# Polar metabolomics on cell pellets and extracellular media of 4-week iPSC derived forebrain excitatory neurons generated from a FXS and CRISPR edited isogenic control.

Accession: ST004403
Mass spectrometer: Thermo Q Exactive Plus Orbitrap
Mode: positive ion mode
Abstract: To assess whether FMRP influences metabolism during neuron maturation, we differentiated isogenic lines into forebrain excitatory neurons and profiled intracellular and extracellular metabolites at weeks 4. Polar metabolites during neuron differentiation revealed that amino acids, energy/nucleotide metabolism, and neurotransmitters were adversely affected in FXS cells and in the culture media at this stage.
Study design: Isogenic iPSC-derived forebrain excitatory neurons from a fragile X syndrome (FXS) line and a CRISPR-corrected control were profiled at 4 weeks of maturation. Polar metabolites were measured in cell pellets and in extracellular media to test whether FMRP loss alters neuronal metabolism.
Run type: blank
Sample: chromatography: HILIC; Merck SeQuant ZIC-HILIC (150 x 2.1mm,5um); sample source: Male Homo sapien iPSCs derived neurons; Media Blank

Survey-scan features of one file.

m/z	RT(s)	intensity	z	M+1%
102.128	372	3.0e5	-	-
184.181	372	2.7e5	-	-
129.066	372	1.8e5	-	-
131.082	372	1.4e5	-	-
428.275	372	1.3e5	-	-
120.066	372	9.6e4	-	-
339.264	372	7.8e4	-	-
417.376	372	5.8e4	-	-
383.217	372	5.6e4	-	-
171.076	372	5.3e4	-	-
201.160	372	5.2e4	-	-
105.070	372	4.9e4	-	-
90.092	373	8.4e5	-	-
115.087	373	8.2e5	-	-
113.071	373	7.7e5	-	-
276.196	373	7.0e5	-	-
267.174	373	4.8e5	-	-
107.061	373	4.4e5	-	-
139.018	373	3.6e5	-	-
139.087	373	2.6e5	-	-
141.102	373	2.4e5	-	-
148.087	373	2.0e5	-	-
179.093	373	1.7e5	-	-
185.165	373	1.5e5	-	-
221.074	373	1.5e5	-	-
149.071	373	1.3e5	-	-
163.108	373	1.2e5	-	-
71.061	373	9.1e4	-	-
215.094	373	5.1e4	-	-
190.144	375	2.1e5	-	-
202.043	375	2.0e5	-	-
284.197	375	1.6e5	-	-
214.099	375	1.2e5	-	-
146.154	375	6.8e4	-	-
198.128	375	6.4e4	-	-
190.108	376	3.2e5	-	-
388.342	376	1.6e5	-	-
127.050	376	1.1e5	-	-
193.144	376	9.2e4	-	-
178.098	376	9.1e4	-	-
174.113	376	6.3e4	-	-
146.165	377	2.2e5	-	-
160.097	377	2.0e5	-	-
155.154	377	1.6e5	-	-
203.077	377	1.5e5	-	-
76.076	377	1.0e5	-	-
188.128	377	8.7e4	-	-
118.127	379	5.3e5	-	-
221.092	379	5.0e5	-	-
356.217	379	2.6e5	-	-
133.097	379	2.3e5	-	-
122.081	379	2.2e5	-	-
488.394	379	1.9e5	-	-
373.138	379	1.3e5	-	-
374.213	380	6.1e5	1	41
118.068	380	3.3e5	-	-
297.159	380	2.5e5	-	-
196.064	380	1.6e5	-	-
161.082	380	1.6e5	-	-
193.095	380	1.2e5	-	-
187.108	380	1.1e5	-	-
298.161	382	8.6e5	1	16
118.095	382	8.3e5	-	-
118.045	382	7.4e5	-	-
320.143	382	4.1e5	-	-
396.195	382	1.9e5	-	-
94.066	382	1.9e5	-	-
341.103	382	1.6e5	-	-
279.114	382	1.3e5	-	-
339.195	383	7.5e5	1	19
76.095	383	5.6e5	-	-
301.111	383	5.1e5	-	-
314.138	383	4.2e5	-	-
238.086	383	4.0e5	-	-
172.116	383	2.9e5	-	-
194.118	383	2.7e5	-	-
140.068	383	2.7e5	-	-
354.078	383	1.8e5	-	-
97.040	383	1.5e5	-	-
278.123	385	6.2e5	-	-
291.085	385	4.5e5	-	-
418.177	385	2.4e5	-	-
89.108	385	2.4e5	-	-
263.135	385	2.3e5	-	-
128.082	385	2.1e5	-	-
167.090	385	1.8e5	-	-
105.045	385	1.5e5	-	-
364.100	386	4.2e5	-	-
112.051	386	2.2e5	-	-
200.184	386	2.1e5	-	-
136.022	386	1.8e5	-	-
198.124	386	1.7e5	-	-
144.102	387	4.4e5	-	-
172.133	387	2.7e5	-	-
256.059	387	1.4e5	-	-
260.112	387	1.3e5	-	-
104.107	389	4.4e5	-	-
330.116	390	7.7e5	-	-
74.061	390	7.7e5	-	-
206.139	390	1.9e5	-	-
